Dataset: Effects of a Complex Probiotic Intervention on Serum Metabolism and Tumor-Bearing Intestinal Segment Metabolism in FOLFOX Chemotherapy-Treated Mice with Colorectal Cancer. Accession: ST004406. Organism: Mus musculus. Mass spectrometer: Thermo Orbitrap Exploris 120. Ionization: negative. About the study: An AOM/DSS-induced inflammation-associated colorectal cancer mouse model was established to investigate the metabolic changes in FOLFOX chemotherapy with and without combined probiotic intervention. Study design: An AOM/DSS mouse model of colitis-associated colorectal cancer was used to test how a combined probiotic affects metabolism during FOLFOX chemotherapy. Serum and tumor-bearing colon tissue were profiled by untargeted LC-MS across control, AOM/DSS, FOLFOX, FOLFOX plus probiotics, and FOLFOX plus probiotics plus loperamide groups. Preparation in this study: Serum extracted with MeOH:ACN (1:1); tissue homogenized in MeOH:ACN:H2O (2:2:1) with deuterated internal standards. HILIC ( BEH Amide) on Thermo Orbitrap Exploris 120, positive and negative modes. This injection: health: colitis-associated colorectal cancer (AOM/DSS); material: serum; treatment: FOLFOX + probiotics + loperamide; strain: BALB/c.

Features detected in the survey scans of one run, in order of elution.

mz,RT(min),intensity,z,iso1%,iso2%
237.870,5.16,6.9e4,-,-,-
270.888,5.16,5.1e4,-,-,-
244.960,5.16,4.1e4,-,-,-
239.871,5.16,4.0e4,-,-,-
176.895,5.16,3.6e4,-,-,-
272.882,5.17,9.4e5,-,-,-
195.905,5.17,3.7e5,1,8,4
232.924,5.17,3.7e5,-,-,-
236.952,5.17,2.8e5,-,-,-
350.860,5.17,2.1e5,1,28,16
292.891,5.17,1.3e5,-,-,-
372.970,5.17,1.1e5,1,13,-
340.930,5.17,1.1e5,-,-,-
310.901,5.17,9.9e4,1,25,12
274.879,5.17,9.5e4,-,-,-
469.884,5.17,7.3e4,1,31,24
174.954,5.17,5.9e4,-,-,-
234.913,5.17,4.0e4,-,-,-
306.856,5.17,3.2e4,-,-,-
293.890,5.17,3.1e4,-,-,-
318.847,5.17,2.8e4,-,-,-
117.928,5.17,2.7e4,-,-,-
273.882,5.18,1.9e5,-,-,-
196.903,5.18,1.2e5,-,-,-
232.978,5.18,1.1e5,-,-,-
444.904,5.18,4.8e4,1,27,-
234.921,5.18,3.8e4,-,-,-
311.855,5.18,2.6e4,-,-,-
238.869,5.20,7.5e4,-,-,-
234.871,5.20,6.4e4,-,-,-
284.919,5.20,5.5e4,-,-,-
236.870,5.20,4.4e4,-,-,-
370.868,5.20,4.1e4,1,31,-
256.960,5.20,3.8e4,-,-,-
309.855,5.20,3.7e4,-,-,-
292.945,5.20,2.9e4,-,-,-
87.008,5.20,2.7e4,-,-,-
396.864,5.20,2.5e4,-,-,-
116.928,5.21,1.8e5,-,-,-
208.934,5.21,1.3e5,-,-,-
210.931,5.21,4.9e4,-,-,-
286.910,5.21,4.5e4,-,-,-
388.831,5.21,3.1e4,-,-,-
387.832,5.21,2.5e4,-,-,-
304.927,5.22,3.0e4,-,-,-
233.924,5.24,5.9e4,-,-,-
428.837,5.24,4.5e4,-,-,-
390.832,5.24,3.9e4,-,-,-
256.919,5.24,3.6e4,-,-,-
334.896,5.24,3.4e4,-,-,-
336.898,5.28,1.4e5,-,-,-
254.960,5.28,3.2e4,-,-,-
335.901,5.39,3.7e4,-,-,-
337.897,5.39,3.5e4,-,-,-
418.901,5.50,6.6e4,-,-,-
538.860,5.51,2.8e4,-,-,-
434.874,5.53,3.4e4,-,-,-
94.980,5.54,1.4e5,-,-,-
116.928,5.57,8.2e4,-,-,-
254.881,5.60,2.6e4,-,-,-
252.884,5.60,2.4e4,-,-,-
116.928,5.61,9.0e4,-,-,-
101.024,5.67,7.2e4,-,-,-
116.928,5.72,1.0e5,-,-,-
116.928,5.82,1.1e5,-,-,-
119.017,5.95,3.8e5,-,-,-
